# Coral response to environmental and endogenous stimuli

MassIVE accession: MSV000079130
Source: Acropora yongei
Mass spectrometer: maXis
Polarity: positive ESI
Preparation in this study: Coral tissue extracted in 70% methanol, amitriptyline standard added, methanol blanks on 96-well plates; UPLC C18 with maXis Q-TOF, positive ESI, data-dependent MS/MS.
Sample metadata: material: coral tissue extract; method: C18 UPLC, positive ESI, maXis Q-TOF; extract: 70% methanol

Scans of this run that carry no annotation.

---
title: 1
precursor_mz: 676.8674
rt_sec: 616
peakList:
  109.0625: 8
  189.1664: 8
  200.9528: 100
  201.9556: 14
  218.9188: 14
  223.1320: 9
  268.9353: 8
  306.2528: 8
  325.2227: 10
  336.9245: 27
  341.0294: 9
  378.9220: 11
  519.4391: 8
  567.0179: 8

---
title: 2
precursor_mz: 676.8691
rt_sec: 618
peakList:
  172.0741: 14
  200.9518: 100
  216.9259: 12
  219.0385: 13
  268.9433: 17
  269.9531: 12
  336.9240: 53
  368.8918: 13
  373.2045: 13
  378.9355: 13
  404.9155: 29
  481.8168: 13
  642.9169: 14
  650.8484: 13

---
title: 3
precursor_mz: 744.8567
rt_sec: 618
peakList:
  158.9579: 17
  200.9495: 100
  201.9518: 17
  218.9766: 18
  226.9512: 98
  285.9268: 17
  336.9284: 47
  369.1939: 18
  386.2458: 17
  398.2592: 18
  473.8385: 18
  480.5595: 21
  609.2676: 18
  674.5988: 19

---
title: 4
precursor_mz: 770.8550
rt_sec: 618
peakList:
  158.9622: 38
  221.1199: 34
  226.9494: 100
  228.9653: 21
  294.9423: 60
  349.1964: 34
  362.9272: 65
  366.2020: 26
  371.2732: 21
  386.2419: 20
  430.9093: 29
  451.9095: 19
  453.8662: 21
  567.3325: 21

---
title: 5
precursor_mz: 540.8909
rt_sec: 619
peakList:
  129.9856: 15
  134.9998: 14
  139.0391: 21
  158.9563: 13
  167.1420: 13
  200.9499: 100
  226.9527: 17
  229.0075: 13
  241.9765: 12
  249.1680: 14
  290.8542: 13
  307.3458: 13
  338.1816: 13
  364.2851: 15

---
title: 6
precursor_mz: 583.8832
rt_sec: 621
peakList:
  107.9655: 12
  158.9633: 34
  175.9551: 14
  200.9493: 12
  226.9526: 100
  227.9523: 13
  242.9291: 22
  242.9960: 13
  243.9380: 32
  253.8801: 12
  258.9181: 12
  385.2701: 46
  386.2725: 18
  569.6099: 15

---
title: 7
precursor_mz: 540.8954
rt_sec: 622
peakList:
  117.0856: 24
  135.0046: 37
  158.9652: 20
  182.0865: 18
  197.1561: 17
  200.9501: 100
  226.9525: 18
  243.9467: 18
  256.0507: 25
  258.1378: 22
  283.2750: 20
  311.9338: 19
  471.2393: 21
  539.3456: 21

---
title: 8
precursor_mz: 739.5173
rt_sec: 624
peakList:
  158.9683: 19
  216.9276: 20
  226.9536: 29
  244.9277: 19
  279.1777: 22
  299.0860: 20
  311.9208: 24
  349.1993: 100
  350.2030: 42
  369.8882: 19
  396.9279: 19
  441.3136: 26
  505.8853: 22
  722.4008: 23

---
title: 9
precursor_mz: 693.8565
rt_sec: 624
peakList:
  90.9768: 21
  200.9525: 100
  216.9280: 27
  218.9336: 20
  226.9498: 40
  270.9855: 19
  294.9336: 30
  305.1429: 22
  336.9241: 46
  352.9071: 17
  362.9308: 17
  420.8860: 17
  424.8967: 20
  691.4379: 17

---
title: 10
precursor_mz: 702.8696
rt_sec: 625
peakList:
  158.9619: 22
  200.9475: 9
  206.8973: 11
  226.9503: 100
  281.0052: 10
  294.9398: 16
  310.9083: 9
  341.2084: 60
  355.2291: 9
  362.9204: 15
  385.2660: 9
  386.2565: 9
  490.2458: 9
  547.4456: 9

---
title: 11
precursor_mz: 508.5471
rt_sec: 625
peakList:
  158.9627: 22
  162.9418: 13
  177.0808: 11
  242.2742: 11
  250.1369: 10
  251.1420: 13
  257.1285: 15
  259.1973: 11
  270.3036: 11
  272.1751: 11
  309.1598: 15
  371.1621: 11
  421.1337: 12
  508.5483: 100

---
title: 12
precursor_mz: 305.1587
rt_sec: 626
peakList:
  148.9750: 15
  164.1020: 15
  195.1017: 6
  202.1640: 16
  212.2398: 13
  268.2751: 11
  275.1574: 16
  288.1725: 5
  290.1895: 12
  303.1769: 12
  305.1561: 100

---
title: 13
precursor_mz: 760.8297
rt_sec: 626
peakList:
  158.9654: 28
  184.0671: 26
  195.1740: 28
  200.9492: 100
  211.0888: 23
  216.9234: 38
  226.9491: 33
  336.9247: 32
  352.8930: 21
  420.8802: 52
  421.9462: 20
  436.8660: 22
  567.4654: 22
  587.3004: 21

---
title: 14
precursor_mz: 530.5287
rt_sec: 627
peakList:
  107.9674: 16
  121.0641: 17
  176.9773: 14
  200.9519: 33
  200.9857: 16
  226.9518: 67
  243.9524: 19
  271.9810: 15
  294.9414: 23
  326.8957: 23
  336.9235: 22
  362.9267: 16
  404.9675: 17
  530.5258: 100

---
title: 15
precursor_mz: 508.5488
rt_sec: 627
peakList:
  107.9653: 7
  134.9998: 9
  158.9650: 9
  189.0560: 7
  200.1740: 10
  238.1101: 10
  238.9000: 8
  258.8190: 8
  263.1561: 8
  270.3261: 10
  302.9829: 7
  406.2139: 10
  505.3535: 10
  508.5423: 100

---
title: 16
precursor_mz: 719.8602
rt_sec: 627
peakList:
  107.9632: 18
  226.9253: 28
  226.9516: 100
  243.9432: 26
  294.9483: 20
  310.9269: 22
  377.2253: 18
  378.9047: 22
  378.9448: 21
  379.9164: 24
  446.9012: 18
  446.9355: 29
  581.4998: 20
  648.5781: 19

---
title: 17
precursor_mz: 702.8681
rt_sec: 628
peakList:
  158.9607: 12
  167.0133: 7
  221.1145: 9
  226.9495: 100
  294.9382: 10
  295.9434: 9
  299.0877: 7
  341.2093: 27
  362.9226: 22
  430.9094: 12
  463.3098: 9
  568.9687: 7
  603.5627: 7
  635.7660: 7

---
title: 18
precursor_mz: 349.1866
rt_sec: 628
peakList:
  123.0772: 21
  151.1103: 15
  180.0963: 18
  180.1470: 14
  205.0432: 19
  211.2072: 19
  213.0042: 17
  216.9228: 13
  225.0224: 13
  230.0626: 14
  232.0683: 18
  288.1418: 23
  296.7108: 15
  349.1830: 100

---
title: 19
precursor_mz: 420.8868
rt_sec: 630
peakList:
  121.0982: 23
  134.9991: 22
  137.0579: 24
  150.9311: 22
  195.1006: 27
  200.9578: 25
  216.9213: 100
  226.9487: 52
  256.1129: 26
  287.1347: 29
  291.2296: 26
  418.4043: 31
  419.1116: 23
  419.2689: 28

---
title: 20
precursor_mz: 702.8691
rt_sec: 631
peakList:
  158.9637: 18
  226.9492: 100
  227.9549: 15
  230.1259: 8
  294.9336: 18
  320.8603: 7
  339.1943: 18
  350.1949: 8
  362.9246: 20
  363.2952: 14
  385.2815: 9
  428.8495: 7
  430.9091: 10
  669.9487: 7

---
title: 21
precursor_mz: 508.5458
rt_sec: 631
peakList:
  207.0170: 11
  221.1640: 12
  240.9866: 12
  242.8438: 13
  243.9242: 12
  243.9491: 12
  271.1541: 12
  301.8957: 15
  305.2000: 15
  372.1576: 15
  381.2941: 16
  387.1533: 11
  487.3186: 15
  508.5429: 100

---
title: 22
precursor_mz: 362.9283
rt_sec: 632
peakList:
  90.9755: 19
  95.0883: 12
  109.0666: 12
  147.1159: 23
  148.0031: 15
  158.9633: 100
  167.1387: 12
  226.9496: 53
  230.0560: 13
  232.0573: 12
  277.2289: 14
  307.1483: 12
  309.2235: 12
  361.2448: 56

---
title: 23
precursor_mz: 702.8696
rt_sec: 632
peakList:
  158.9686: 22
  159.9659: 12
  226.9511: 98
  228.9603: 12
  294.9370: 24
  295.8730: 12
  339.1941: 100
  340.1995: 22
  341.2112: 12
  363.2846: 17
  364.2928: 18
  403.2688: 13
  453.9699: 11
  575.9280: 13

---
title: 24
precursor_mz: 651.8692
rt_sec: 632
peakList:
  90.9788: 18
  158.9641: 31
  175.9559: 18
  221.1237: 15
  226.9543: 100
  228.9522: 28
  232.9191: 14
  237.1018: 15
  242.9692: 16
  243.9447: 50
  295.1613: 16
  310.9258: 21
  447.9151: 19
  589.4778: 15

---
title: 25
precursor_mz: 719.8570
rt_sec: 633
peakList:
  123.1181: 19
  129.9884: 19
  226.9518: 100
  227.9646: 22
  243.9487: 19
  308.8876: 22
  311.9310: 18
  314.8411: 18
  378.9185: 22
  379.9160: 24
  393.2961: 31
  430.9176: 19
  471.3571: 19
  482.2645: 20

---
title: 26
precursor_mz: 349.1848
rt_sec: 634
peakList:
  107.0473: 7
  129.9882: 9
  216.0451: 9
  305.1769: 9
  349.1853: 100

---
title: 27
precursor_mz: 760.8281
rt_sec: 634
peakList:
  200.9524: 41
  226.9492: 100
  243.0216: 24
  336.9312: 28
  362.9211: 41
  393.3050: 35
  420.8857: 61
  421.9116: 26
  422.8939: 23
  430.9135: 25
  488.8737: 39
  489.8834: 38
  556.8901: 26
  728.4937: 32

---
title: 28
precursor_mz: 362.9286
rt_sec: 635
peakList:
  90.9750: 40
  122.9807: 32
  123.0790: 52
  124.0806: 19
  137.0997: 18
  158.9653: 46
  159.1263: 23
  179.1423: 100
  180.1467: 50
  195.1386: 21
  226.9502: 20
  232.0609: 30
  331.2798: 21
  361.2450: 21

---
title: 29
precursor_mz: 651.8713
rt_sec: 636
peakList:
  158.9617: 30
  173.0788: 18
  178.0944: 17
  226.9493: 100
  227.9466: 19
  228.9603: 18
  243.9428: 28
  244.9835: 23
  281.1060: 21
  310.9231: 18
  311.9321: 32
  320.8692: 23
  336.9399: 20
  339.2599: 17

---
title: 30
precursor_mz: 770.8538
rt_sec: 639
peakList:
  158.9628: 18
  218.1151: 10
  226.9517: 100
  259.1333: 11
  262.1181: 11
  294.9423: 17
  320.8828: 10
  340.9034: 12
  362.9245: 39
  401.9542: 11
  418.1497: 12
  430.9083: 51
  498.9028: 12
  499.8901: 11

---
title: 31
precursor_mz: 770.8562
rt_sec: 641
peakList:
  158.9630: 26
  226.9507: 100
  245.9453: 14
  263.1651: 16
  294.9333: 21
  349.1886: 22
  362.9243: 38
  393.2540: 13
  408.2007: 13
  430.9108: 40
  431.9204: 12
  439.8732: 13
  498.8976: 19
  708.9631: 14

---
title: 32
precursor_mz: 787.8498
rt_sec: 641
peakList:
  184.0721: 27
  200.9605: 36
  221.1578: 16
  226.9484: 100
  277.1542: 17
  294.9406: 20
  311.9341: 20
  362.9218: 36
  379.9075: 25
  446.8958: 21
  515.7678: 17
  598.8577: 19
  648.8074: 18
  785.6634: 29

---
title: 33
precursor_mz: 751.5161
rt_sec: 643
peakList:
  221.1142: 51
  226.9495: 35
  245.1137: 100
  246.1168: 26
  266.9532: 13
  294.9618: 17
  349.1927: 18
  350.1959: 23
  375.2115: 16
  403.2781: 72
  404.2847: 22
  553.3845: 26
  709.3827: 17
  712.3760: 17

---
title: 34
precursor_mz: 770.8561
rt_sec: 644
peakList:
  158.9619: 17
  184.0768: 17
  226.9520: 100
  252.8893: 12
  294.9393: 30
  306.9455: 12
  336.9268: 14
  349.1950: 17
  362.9244: 57
  379.2173: 12
  403.2813: 17
  430.9153: 36
  432.9119: 19
  498.8994: 14

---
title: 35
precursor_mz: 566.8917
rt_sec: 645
peakList:
  150.1242: 11
  158.9643: 76
  181.0812: 8
  226.9513: 100
  227.9559: 14
  228.9510: 8
  276.1495: 8
  282.3149: 7
  293.1337: 10
  294.9346: 20
  308.1114: 10
  404.9207: 9
  423.1870: 8
  526.2321: 10

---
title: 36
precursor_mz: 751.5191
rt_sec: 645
peakList:
  158.9628: 12
  175.1084: 13
  175.9574: 8
  221.1152: 18
  226.9543: 26
  245.1184: 19
  349.2004: 100
  350.2000: 43
  371.2207: 12
  375.2179: 11
  389.3196: 8
  403.2807: 52
  553.3904: 10
  709.3840: 11

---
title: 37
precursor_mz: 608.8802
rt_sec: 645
peakList:
  123.0429: 10
  135.0025: 12
  158.9661: 11
  160.0378: 11
  177.0917: 12
  200.9523: 100
  212.0679: 8
  226.9526: 17
  243.9440: 9
  270.9812: 10
  281.1492: 10
  320.8605: 12
  336.9240: 10
  548.3875: 11

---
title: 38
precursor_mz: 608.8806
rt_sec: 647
peakList:
  135.0023: 12
  158.9645: 25
  200.9514: 100
  201.9593: 14
  226.9545: 26
  254.9059: 12
  265.9564: 11
  268.9424: 11
  277.1123: 12
  336.9225: 24
  343.7679: 13
  453.2906: 12
  504.3002: 13
  515.8919: 12

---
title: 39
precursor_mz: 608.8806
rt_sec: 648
peakList:
  135.0043: 14
  158.9591: 26
  200.9496: 100
  216.9159: 14
  217.0449: 12
  226.9522: 20
  310.8394: 15
  311.9281: 13
  320.3032: 15
  324.0789: 12
  333.9406: 14
  336.9218: 30
  407.2833: 12
  593.7241: 17

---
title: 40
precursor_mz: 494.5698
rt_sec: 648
peakList:
  129.9826: 50
  136.1066: 42
  158.9616: 44
  182.1148: 36
  184.0752: 41
  226.9449: 100
  242.2756: 45
  262.8577: 43
  272.3111: 41
  282.1587: 41
  357.1284: 44
  357.7718: 51
  437.2588: 51
  492.2890: 45

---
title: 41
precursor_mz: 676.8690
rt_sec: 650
peakList:
  158.9599: 15
  159.1647: 7
  200.9500: 100
  201.9522: 11
  216.9240: 8
  226.9498: 12
  250.8812: 7
  336.9241: 31
  354.2003: 6
  404.9101: 7
  405.8982: 7
  420.8822: 7
  541.4738: 7
  673.5607: 9

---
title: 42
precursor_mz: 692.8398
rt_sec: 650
peakList:
  106.9495: 20
  158.9631: 21
  200.9482: 42
  216.9198: 29
  218.9176: 16
  226.9475: 100
  264.9263: 20
  333.2639: 17
  336.9292: 18
  352.9131: 20
  435.8932: 16
  491.3967: 23
  521.8577: 20
  558.8754: 16

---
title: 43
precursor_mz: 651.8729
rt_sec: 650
peakList:
  158.9610: 17
  175.9424: 17
  200.9522: 16
  216.9126: 16
  217.0827: 15
  226.9480: 100
  232.8922: 16
  242.9225: 26
  243.9389: 40
  244.9839: 15
  310.9230: 15
  411.1514: 18
  451.3228: 21
  649.4028: 20

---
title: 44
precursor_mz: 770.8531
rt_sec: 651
peakList:
  184.0773: 15
  186.0171: 10
  217.9293: 10
  226.9505: 100
  245.9489: 11
  294.9388: 24
  349.2052: 10
  362.9234: 33
  371.2078: 11
  410.8676: 11
  430.9169: 50
  437.8757: 9
  557.8538: 13
  634.8731: 9

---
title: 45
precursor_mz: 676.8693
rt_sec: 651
peakList:
  107.9631: 9
  200.9514: 100
  201.9686: 10
  226.9486: 20
  270.9713: 9
  306.2267: 11
  336.9268: 53
  337.9253: 10
  393.2879: 10
  404.2099: 9
  404.9101: 23
  430.9024: 12
  459.2493: 11
  482.5288: 13

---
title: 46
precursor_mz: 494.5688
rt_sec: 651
peakList:
  104.1106: 8
  133.0896: 7
  150.1236: 10
  289.0411: 7
  293.1245: 8
  337.8083: 7
  340.3221: 7
  411.1419: 9
  422.4038: 8
  441.2316: 8
  475.3296: 9
  475.3947: 7
  492.3090: 8
  494.5625: 100

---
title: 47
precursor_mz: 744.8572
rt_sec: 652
peakList:
  200.9507: 78
  226.9507: 43
  268.9376: 18
  269.9405: 19
  270.9714: 17
  336.9232: 100
  337.9334: 17
  404.9135: 52
  407.8848: 21
  415.1313: 18
  426.1350: 18
  462.1465: 21
  538.7034: 17
  608.3160: 17

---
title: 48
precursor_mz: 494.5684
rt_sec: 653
peakList:
  137.1264: 12
  158.9646: 10
  226.9451: 9
  294.9422: 7
  298.9198: 11
  301.2088: 7
  303.1530: 8
  376.1404: 9
  391.3045: 10
  408.7776: 7
  429.3423: 11
  470.8463: 8
  492.2836: 7
  494.5656: 100

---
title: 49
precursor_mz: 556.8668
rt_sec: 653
peakList:
  158.9648: 22
  197.9757: 13
  200.9516: 35
  216.9227: 31
  218.9163: 13
  226.9505: 100
  247.0587: 15
  265.7390: 13
  284.9141: 22
  294.9354: 15
  336.9339: 21
  362.9348: 13
  420.8853: 14
  485.3449: 15

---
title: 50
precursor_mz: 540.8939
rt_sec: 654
peakList:
  129.9925: 13
  134.9993: 17
  158.9586: 14
  200.9523: 100
  226.9475: 13
  257.1186: 13
  276.1917: 12
  309.1314: 11
  337.2310: 12
  341.0903: 14
  371.1814: 11
  378.9164: 11
  481.2843: 11
  507.2984: 13

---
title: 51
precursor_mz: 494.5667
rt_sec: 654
peakList:
  122.0930: 10
  152.9927: 11
  181.9494: 11
  197.0748: 9
  216.9172: 10
  223.1369: 14
  226.2184: 12
  256.2673: 15
  279.1498: 13
  293.2215: 11
  307.2762: 10
  357.1548: 12
  446.1535: 10
  494.5667: 100

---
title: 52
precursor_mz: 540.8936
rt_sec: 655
peakList:
  129.9879: 12
  135.0045: 12
  158.9584: 14
  197.9671: 12
  198.9792: 10
  200.9523: 100
  201.9547: 13
  226.9523: 13
  265.9594: 12
  277.1716: 14
  289.2818: 11
  343.1959: 10
  385.2768: 12
  434.2952: 12

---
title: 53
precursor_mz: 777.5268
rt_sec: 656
peakList:
  158.9616: 31
  184.0737: 77
  221.1109: 42
  226.9497: 38
  271.1266: 34
  336.9257: 21
  349.1989: 100
  375.2133: 47
  376.2238: 26
  378.9241: 25
  403.2779: 38
  429.2918: 51
  447.9020: 24
  579.4003: 20

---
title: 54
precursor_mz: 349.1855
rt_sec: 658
peakList:
  91.0506: 10
  149.0139: 10
  163.0686: 8
  195.0962: 8
  204.1411: 12
  221.1940: 13
  291.1566: 12
  310.1785: 8
  328.1888: 12
  328.2140: 6
  336.1537: 11
  337.0446: 11
  349.1819: 100

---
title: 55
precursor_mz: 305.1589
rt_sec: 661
peakList:
  92.0564: 11
  121.1038: 10
  136.1229: 19
  150.1268: 15
  212.2408: 14
  259.1277: 15
  267.0489: 16
  275.2181: 15
  305.1570: 100

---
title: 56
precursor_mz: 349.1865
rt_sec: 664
peakList:
  216.0596: 71
  228.2046: 94
  232.0569: 71
  242.0483: 68
  254.2455: 77
  255.2556: 100
  331.1922: 97
  336.1580: 26

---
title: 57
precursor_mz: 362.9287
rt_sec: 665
peakList:
  123.0740: 11
  158.9628: 100
  179.1421: 21
  187.1532: 9
  226.9486: 47
  230.0600: 14
  250.9455: 9
  262.2910: 11
  289.2573: 8
  307.2279: 23
  309.2356: 8
  331.2591: 13
  361.1652: 19
  361.2404: 12

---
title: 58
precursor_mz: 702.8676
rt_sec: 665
peakList:
  158.9612: 30
  226.9514: 100
  228.9679: 13
  229.0823: 9
  294.9415: 23
  320.2579: 10
  336.9158: 10
  362.9225: 40
  426.0883: 12
  430.9183: 16
  431.9250: 10
  566.9143: 12
  632.8781: 11
  700.5262: 9

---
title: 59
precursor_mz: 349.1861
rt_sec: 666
peakList:
  195.1013: 9
  203.1466: 9
  213.0213: 9
  226.0382: 10
  230.0563: 9
  232.0680: 12
  243.0390: 11
  254.1493: 8
  293.1423: 9
  310.2583: 11
  319.2153: 14
  347.1697: 11
  349.1815: 100

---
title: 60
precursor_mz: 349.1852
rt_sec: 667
peakList:
  123.0839: 72
  149.1152: 72
  216.0419: 100
  220.0459: 72
  223.1328: 62
  227.0351: 89
  291.1109: 33
  294.2159: 51
  306.1489: 52
  327.1316: 44

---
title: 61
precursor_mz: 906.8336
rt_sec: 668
peakList:
  174.9495: 28
  197.9722: 19
  200.9535: 25
  202.9736: 20
  226.9502: 66
  228.9529: 18
  277.2041: 19
  294.9433: 21
  362.9239: 39
  430.9128: 100
  498.8949: 41
  566.8879: 36
  634.8707: 26
  694.7810: 17

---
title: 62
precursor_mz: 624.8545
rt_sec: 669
peakList:
  158.9644: 31
  200.9487: 33
  216.9228: 35
  218.9173: 18
  226.9516: 100
  227.9442: 15
  265.9669: 16
  279.1624: 18
  294.9405: 22
  334.2219: 18
  357.3666: 12
  521.8104: 15
  546.8339: 13
  607.3621: 16

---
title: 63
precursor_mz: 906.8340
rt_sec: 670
peakList:
  158.9645: 33
  200.9550: 16
  218.9269: 14
  226.9528: 52
  294.9399: 27
  362.9294: 63
  429.8528: 18
  430.9161: 100
  498.8980: 17
  566.8878: 34
  634.8747: 16
  650.8597: 14
  683.5250: 16
  770.8654: 18

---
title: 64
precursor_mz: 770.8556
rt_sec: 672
peakList:
  158.9659: 19
  221.1077: 8
  226.9487: 100
  227.9525: 8
  260.9263: 9
  294.9483: 17
  362.9231: 36
  365.1777: 8
  420.8643: 8
  430.9150: 38
  431.9183: 11
  447.8903: 7
  498.9099: 7
  632.8633: 9

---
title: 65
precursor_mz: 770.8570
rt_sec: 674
peakList:
  90.9915: 10
  158.9651: 12
  216.9224: 18
  226.9491: 100
  228.9537: 12
  294.9389: 17
  362.9301: 23
  370.8927: 10
  372.8038: 12
  381.2936: 11
  430.9173: 18
  447.8941: 11
  456.1786: 13
  498.9017: 24

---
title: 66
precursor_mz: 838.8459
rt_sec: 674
peakList:
  158.9636: 36
  216.9312: 19
  226.9521: 100
  294.9376: 30
  362.9232: 43
  366.8907: 16
  430.9100: 63
  431.9135: 29
  488.9007: 16
  498.8249: 18
  582.7787: 15
  584.2883: 16
  634.8719: 17
  651.8829: 15

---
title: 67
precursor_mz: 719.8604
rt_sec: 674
peakList:
  158.9626: 51
  200.9496: 37
  201.9682: 24
  226.9513: 100
  242.9250: 32
  243.9399: 40
  310.9377: 29
  362.9207: 34
  378.9137: 49
  379.9153: 54
  415.2819: 29
  446.8964: 22
  503.4091: 22
  717.5035: 35

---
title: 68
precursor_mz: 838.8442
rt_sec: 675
peakList:
  158.9635: 43
  226.9502: 94
  294.9366: 23
  295.0831: 14
  362.9248: 58
  365.1884: 15
  427.8459: 13
  430.9124: 100
  431.9075: 16
  439.8643: 13
  498.9040: 41
  562.1282: 15
  566.8932: 17
  623.9769: 13

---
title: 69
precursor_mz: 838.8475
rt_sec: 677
peakList:
  158.9654: 22
  163.1856: 16
  200.9574: 20
  226.9517: 100
  227.9565: 14
  294.9370: 37
  326.8995: 16
  362.9256: 62
  430.9110: 49
  431.9341: 14
  498.9029: 29
  499.0801: 15
  566.8828: 20
  704.5531: 13

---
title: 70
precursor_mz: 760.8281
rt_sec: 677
peakList:
  158.9642: 23
  200.9536: 41
  203.1075: 30
  218.9146: 16
  226.9475: 100
  268.9342: 16
  331.1955: 18
  336.9251: 24
  352.8974: 22
  362.9297: 26
  420.8861: 39
  421.8939: 24
  488.8760: 18
  489.8798: 19

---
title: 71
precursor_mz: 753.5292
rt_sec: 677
peakList:
  132.9865: 18
  200.9497: 31
  226.9514: 34
  245.1154: 24
  343.9006: 18
  349.1995: 100
  350.2006: 54
  351.2036: 32
  403.2795: 42
  404.2912: 20
  416.9252: 20
  503.0046: 17
  555.3990: 31
  709.3789: 19

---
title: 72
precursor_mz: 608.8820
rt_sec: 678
peakList:
  132.9937: 7
  137.0521: 7
  158.9630: 12
  200.9518: 100
  226.9495: 13
  252.8737: 7
  253.1364: 7
  253.8747: 8
  268.9609: 10
  298.9272: 10
  336.9263: 14
  404.9087: 8
  438.8788: 7
  464.2718: 8

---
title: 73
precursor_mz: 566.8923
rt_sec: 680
peakList:
  158.9643: 41
  176.9766: 7
  188.1029: 7
  195.0218: 7
  223.0990: 6
  226.9494: 100
  227.9164: 7
  294.9343: 12
  296.9967: 6
  346.2157: 8
  393.2919: 7
  521.5950: 7
  565.3275: 7
  565.3833: 6

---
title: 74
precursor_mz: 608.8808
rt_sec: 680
peakList:
  132.9892: 14
  158.9603: 17
  200.9524: 100
  201.9581: 14
  226.9502: 24
  227.9478: 15
  265.9524: 15
  268.9479: 16
  336.9254: 42
  336.9580: 17
  446.9034: 15
  518.4591: 14
  539.4762: 15
  606.8968: 15

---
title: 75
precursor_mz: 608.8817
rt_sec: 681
peakList:
  129.9886: 12
  135.0007: 25
  158.9668: 30
  200.9510: 100
  201.9477: 11
  201.9716: 11
  203.0648: 11
  205.1118: 13
  223.1398: 13
  226.9517: 15
  268.9446: 11
  336.9264: 20
  421.8153: 13
  494.1746: 13

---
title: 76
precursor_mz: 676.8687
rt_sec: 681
peakList:
  134.9989: 20
  200.9480: 61
  226.9517: 45
  265.9623: 19
  291.1225: 18
  294.9268: 18
  295.1533: 19
  336.9252: 100
  338.9604: 17
  404.9133: 51
  472.9031: 20
  474.8962: 20
  474.9239: 16
  538.5087: 17

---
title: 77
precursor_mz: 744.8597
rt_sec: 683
peakList:
  184.0789: 17
  200.9523: 99
  226.9512: 23
  242.9185: 17
  294.9392: 24
  328.8920: 16
  336.9261: 100
  382.2512: 18
  404.9214: 39
  411.2794: 16
  456.9240: 20
  514.8745: 15
  705.0120: 15
  743.3325: 19

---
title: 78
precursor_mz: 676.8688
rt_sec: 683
peakList:
  129.9891: 12
  134.9998: 10
  192.0338: 14
  200.9521: 100
  202.9598: 10
  226.9526: 27
  249.9130: 10
  270.9770: 19
  319.8883: 10
  320.8572: 10
  336.9279: 46
  338.9616: 10
  341.2040: 10
  612.3613: 10

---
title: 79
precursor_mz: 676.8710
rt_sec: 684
peakList:
  158.9626: 12
  200.9505: 100
  203.9618: 10
  226.9520: 15
  268.9613: 9
  336.9248: 39
  343.8854: 13
  347.1926: 9
  385.1944: 9
  393.2983: 9
  404.9193: 14
  472.8772: 11
  581.8340: 10
  674.3763: 10

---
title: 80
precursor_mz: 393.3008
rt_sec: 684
peakList:
  119.0853: 83
  123.0765: 61
  123.1198: 85
  131.0519: 62
  137.0958: 54
  150.1261: 57
  150.9954: 63
  179.1442: 66
  185.0143: 55
  189.0423: 66
  212.9985: 66
  226.9641: 100
  235.1344: 73
  289.2236: 61

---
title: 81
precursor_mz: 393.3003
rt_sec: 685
peakList:
  96.0879: 56
  123.1020: 41
  150.1284: 32
  151.1298: 53
  158.9648: 42
  179.1419: 61
  180.1443: 58
  189.0968: 64
  251.1286: 49
  260.2100: 45
  262.1720: 57
  264.0248: 62
  267.0537: 43
  279.1526: 100

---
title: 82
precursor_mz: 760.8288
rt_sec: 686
peakList:
  158.9633: 16
  200.9500: 17
  216.9197: 33
  226.9497: 100
  286.9200: 19
  345.2038: 22
  352.8922: 22
  362.9271: 27
  371.2490: 19
  394.8795: 21
  399.2589: 21
  410.8471: 16
  422.8752: 16
  489.9050: 21

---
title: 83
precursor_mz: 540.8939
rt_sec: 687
peakList:
  129.9883: 34
  173.0846: 16
  181.0766: 15
  184.9454: 14
  200.9520: 100
  201.9618: 15
  255.0631: 20
  266.9391: 18
  321.1342: 13
  336.9345: 18
  452.3320: 16
  505.3138: 19
  538.3188: 14
  539.3351: 14

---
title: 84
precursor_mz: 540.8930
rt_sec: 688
peakList:
  107.9658: 23
  129.9884: 15
  132.9834: 16
  135.0027: 16
  181.0815: 20
  200.9542: 100
  242.9352: 15
  250.1156: 18
  251.2342: 16
  252.9848: 16
  268.9580: 21
  282.3221: 20
  329.1535: 16
  492.1395: 17

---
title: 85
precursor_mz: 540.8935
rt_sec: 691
peakList:
  133.9940: 14
  135.0095: 19
  158.9652: 24
  200.9532: 100
  200.9836: 22
  203.0655: 14
  226.9478: 37
  236.1404: 15
  238.9500: 14
  243.9410: 15
  250.9122: 14
  341.1501: 15
  492.5495: 15
  539.3467: 19

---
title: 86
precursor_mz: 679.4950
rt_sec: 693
peakList:
  135.0056: 9
  200.9521: 90
  216.9168: 8
  226.9476: 22
  270.9736: 14
  284.0485: 10
  285.0623: 10
  294.9362: 11
  362.9210: 8
  382.2897: 10
  391.3271: 9
  410.8593: 12
  430.9198: 14
  679.4877: 100

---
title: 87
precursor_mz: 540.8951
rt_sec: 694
peakList:
  135.0049: 16
  200.9522: 100
  226.9535: 10
  230.9308: 8
  232.9099: 10
  255.1320: 10
  255.9115: 10
  270.9738: 9
  342.1508: 12
  401.2570: 8
  408.0907: 13
  481.2553: 10
  539.2360: 12
  539.3423: 9

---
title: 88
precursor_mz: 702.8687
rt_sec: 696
peakList:
  158.9640: 17
  192.9160: 5
  195.0975: 5
  208.9100: 4
  226.9526: 100
  294.9367: 13
  295.9395: 4
  329.8912: 4
  362.8495: 5
  362.9254: 10
  364.0750: 5
  393.2932: 5
  430.9134: 9
  437.8720: 4

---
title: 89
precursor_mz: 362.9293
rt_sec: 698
peakList:
  90.9794: 34
  135.1203: 16
  158.9627: 100
  179.1415: 44
  205.1663: 16
  219.1685: 15
  226.9530: 17
  230.0541: 34
  231.0618: 19
  232.0568: 33
  242.0576: 17
  306.0917: 16
  307.2208: 25
  308.0795: 17

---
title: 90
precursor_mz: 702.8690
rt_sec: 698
peakList:
  158.9624: 10
  226.9521: 100
  227.9559: 8
  294.9383: 23
  302.8864: 5
  360.9207: 5
  362.9262: 12
  430.9215: 7
  495.8315: 6
  498.9065: 5
  527.3733: 6
  567.3668: 5
  699.5812: 7
  700.5659: 5

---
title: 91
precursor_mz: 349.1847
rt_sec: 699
peakList:
  105.0674: 13
  123.0781: 19
  150.1337: 11
  158.9653: 11
  180.1475: 13
  233.1829: 19
  249.1779: 12
  277.2151: 12
  291.1196: 12
  293.2067: 14
  306.2240: 13
  319.1668: 11
  331.1378: 12
  349.1802: 100
